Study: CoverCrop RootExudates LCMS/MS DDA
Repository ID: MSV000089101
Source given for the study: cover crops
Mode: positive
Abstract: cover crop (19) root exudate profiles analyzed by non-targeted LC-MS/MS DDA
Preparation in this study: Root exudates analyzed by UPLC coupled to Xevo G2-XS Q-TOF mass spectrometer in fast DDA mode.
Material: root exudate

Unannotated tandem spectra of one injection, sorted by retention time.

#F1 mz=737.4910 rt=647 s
- ABUNDANT (over 50%): 451.400
- LESS ABUNDANT (15 to 50%): 374.288, 601.239, 636.281, 697.372, 373.155, 368.253, 292.267, 470.145, 522.230, 556.857, 557.242, 559.374, 610.205

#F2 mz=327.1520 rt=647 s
- ABUNDANT (over 50%): 310.171, 239.095, 281.138, 282.159, 225.070, 216.181, 225.084, 267.118, 309.239
- LESS ABUNDANT (15 to 50%): 226.086, 310.212, 215.140, 243.219, 311.174

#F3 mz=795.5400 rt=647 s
- ABUNDANT (over 50%): 795.529
- LOW ABUNDANCE (up to 15%): 198.856, 663.092, 99.990, 390.194, 584.266, 297.180, 746.879, 669.203, 456.313, 386.184, 537.990, 778.277, 598.303

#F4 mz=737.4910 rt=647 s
- ABUNDANT (over 50%): 737.501
- LOW ABUNDANCE (up to 15%): 483.756, 633.116, 395.284, 184.079, 225.877, 600.629, 721.098, 303.211, 659.203, 697.304, 720.474, 565.254, 565.490

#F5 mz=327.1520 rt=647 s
- ABUNDANT (over 50%): 310.174, 253.109
- LESS ABUNDANT (15 to 50%): 281.141, 185.106, 240.097, 126.960, 133.067, 225.073, 217.176, 183.159
- LOW ABUNDANCE (up to 15%): 115.967, 154.871, 271.211, 217.883

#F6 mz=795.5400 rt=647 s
- ABUNDANT (over 50%): 795.544
- LOW ABUNDANCE (up to 15%): 658.043, 562.407, 554.330, 715.287, 122.022, 385.172, 385.190, 686.227, 515.384, 607.186, 754.144, 641.230, 713.000

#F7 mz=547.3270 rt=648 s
- ABUNDANT (over 50%): 547.329
- LESS ABUNDANT (15 to 50%): 448.247, 511.336, 530.381, 446.367, 206.166, 506.311, 274.832
- LOW ABUNDANCE (up to 15%): 384.152, 512.835, 318.300, 503.322, 282.024, 378.401

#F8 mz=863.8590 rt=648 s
- ABUNDANT (over 50%): 863.854
- LOW ABUNDANCE (up to 15%): 769.321, 497.252, 747.360, 741.174, 850.451, 281.103, 600.254, 486.205, 803.281, 813.334, 854.960, 727.402, 86.095

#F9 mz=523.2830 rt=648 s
- ABUNDANT (over 50%): 270.160
- LESS ABUNDANT (15 to 50%): 441.155, 270.171, 271.173, 400.137
- LOW ABUNDANCE (up to 15%): 255.134, 271.162, 219.056, 276.134, 209.087, 467.246, 421.292, 442.152, 401.134

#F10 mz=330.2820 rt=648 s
- ABUNDANT (over 50%): 149.026, 149.021
- LOW ABUNDANCE (up to 15%): 239.126, 289.234, 131.055, 144.037, 228.940, 289.148, 290.281, 233.044, 249.171, 188.139, 137.093, 204.144

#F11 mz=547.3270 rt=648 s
- ABUNDANT (over 50%): 507.245, 383.156, 379.175, 425.275, 251.069, 443.127
- LESS ABUNDANT (15 to 50%): 203.184, 299.279, 157.102, 395.399, 507.229, 507.174, 420.192, 421.200

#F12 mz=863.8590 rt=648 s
- ABUNDANT (over 50%): 863.860
- LOW ABUNDANCE (up to 15%): 607.704, 562.309, 768.815, 588.979, 295.115, 417.133, 813.592, 725.788, 818.273, 385.186, 769.328, 347.163, 747.373

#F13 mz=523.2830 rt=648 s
- ABUNDANT (over 50%): 270.159
- LESS ABUNDANT (15 to 50%): 270.172, 271.164, 523.277, 441.155, 441.173
- LOW ABUNDANCE (up to 15%): 357.099, 436.047, 271.172, 219.064, 228.047, 142.164, 442.155, 288.007

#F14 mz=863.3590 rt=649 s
- ABUNDANT (over 50%): 863.359
- LOW ABUNDANCE (up to 15%): 691.281, 140.068, 823.805, 747.346, 577.037, 811.854, 311.190, 366.143, 471.270, 564.265, 818.794, 385.142, 716.870

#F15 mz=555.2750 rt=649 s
- ABUNDANT (over 50%): 385.179, 444.233, 149.029, 385.195, 545.351, 386.185, 341.166, 492.342, 509.242, 535.031, 201.115, 513.234
- LESS ABUNDANT (15 to 50%): 153.089, 347.250

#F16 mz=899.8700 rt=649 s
- ABUNDANT (over 50%): 899.871
- LESS ABUNDANT (15 to 50%): 856.849, 807.040, 801.341
- LOW ABUNDANCE (up to 15%): 792.363, 747.390, 859.380, 889.853, 718.295, 419.124, 731.000, 783.707, 832.532, 125.103

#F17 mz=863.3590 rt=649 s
- ABUNDANT (over 50%): 863.360
- LOW ABUNDANCE (up to 15%): 747.356, 823.047, 851.627, 432.264, 537.162, 367.136, 623.283, 741.497, 330.694, 573.291, 811.824, 213.118, 653.273

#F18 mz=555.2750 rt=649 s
- ABUNDANT (over 50%): 442.738, 396.232, 511.316, 415.158, 370.010, 391.219
- LESS ABUNDANT (15 to 50%): 318.141, 475.787, 295.176, 319.264, 321.248, 387.064, 468.314, 278.253

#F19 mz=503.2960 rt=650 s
- ABUNDANT (over 50%): 379.169, 467.324, 380.178, 380.164
- LESS ABUNDANT (15 to 50%): 105.077, 467.828, 381.156, 387.183, 295.178, 467.297, 414.092, 379.148, 385.177, 469.297

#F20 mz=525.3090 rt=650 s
- ABUNDANT (over 50%): 525.314, 151.123, 451.380, 100.118, 442.160
- LESS ABUNDANT (15 to 50%): 133.084, 385.182, 385.336, 490.323, 444.162, 362.325, 369.798, 321.288, 401.148

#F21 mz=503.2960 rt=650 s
- ABUNDANT (over 50%): 380.167
- LESS ABUNDANT (15 to 50%): 381.166, 467.808, 467.314, 124.969, 381.300, 467.300
- LOW ABUNDANCE (up to 15%): 333.206, 379.164, 264.923, 382.164, 398.180, 251.247, 176.988

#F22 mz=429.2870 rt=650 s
- ABUNDANT (over 50%): 429.291, 388.172
- LESS ABUNDANT (15 to 50%): 347.351, 389.225, 225.162, 347.271, 388.256, 326.296, 389.200, 388.271, 261.135, 83.086, 273.193, 389.155

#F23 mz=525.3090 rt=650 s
- ABUNDANT (over 50%): 385.178
- LESS ABUNDANT (15 to 50%): 444.190, 362.170, 110.098, 239.162, 381.208, 515.279, 367.072, 463.297, 236.104, 403.118, 285.170, 221.072, 235.178

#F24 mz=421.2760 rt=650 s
- ABUNDANT (over 50%): 340.356
- LESS ABUNDANT (15 to 50%): 374.300, 340.371, 375.306
- LOW ABUNDANCE (up to 15%): 322.337, 380.208, 321.155, 404.413, 91.056, 277.138, 304.192, 134.074, 67.054, 187.154

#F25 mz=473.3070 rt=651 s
- ABUNDANT (over 50%): 413.302, 272.234, 391.108
- LESS ABUNDANT (15 to 50%): 315.153, 245.104, 437.277, 159.114, 101.072, 218.145, 352.186, 362.855, 139.116, 233.110, 243.130

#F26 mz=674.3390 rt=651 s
- ABUNDANT (over 50%): 674.340
- LESS ABUNDANT (15 to 50%): 311.261, 386.174, 577.370, 118.097, 645.857, 258.087, 169.113, 658.662, 323.150, 628.144, 646.407, 397.324, 294.207

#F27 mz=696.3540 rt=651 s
- ABUNDANT (over 50%): 385.178, 665.849, 614.310, 679.401, 175.140, 674.846, 419.235
- LESS ABUNDANT (15 to 50%): 607.372, 395.286, 300.183, 648.904, 105.070, 575.348, 415.259

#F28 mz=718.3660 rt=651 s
- ABUNDANT (over 50%): 356.289, 696.362, 105.067, 403.272, 374.237
- LESS ABUNDANT (15 to 50%): 689.398, 620.289, 677.393, 143.113, 423.954, 581.198, 357.178, 507.105, 557.962

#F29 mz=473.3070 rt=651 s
- ABUNDANT (over 50%): 374.257, 220.097, 333.135, 213.169, 392.345, 430.358
- LESS ABUNDANT (15 to 50%): 255.109, 335.227, 223.132, 224.163, 153.061, 133.090, 387.222, 433.238

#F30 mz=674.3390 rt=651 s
- ABUNDANT (over 50%): 652.848, 652.335, 300.999, 354.190, 512.983
- LESS ABUNDANT (15 to 50%): 444.143, 552.403, 652.789, 209.017, 334.344, 592.652, 304.231, 572.766, 106.987
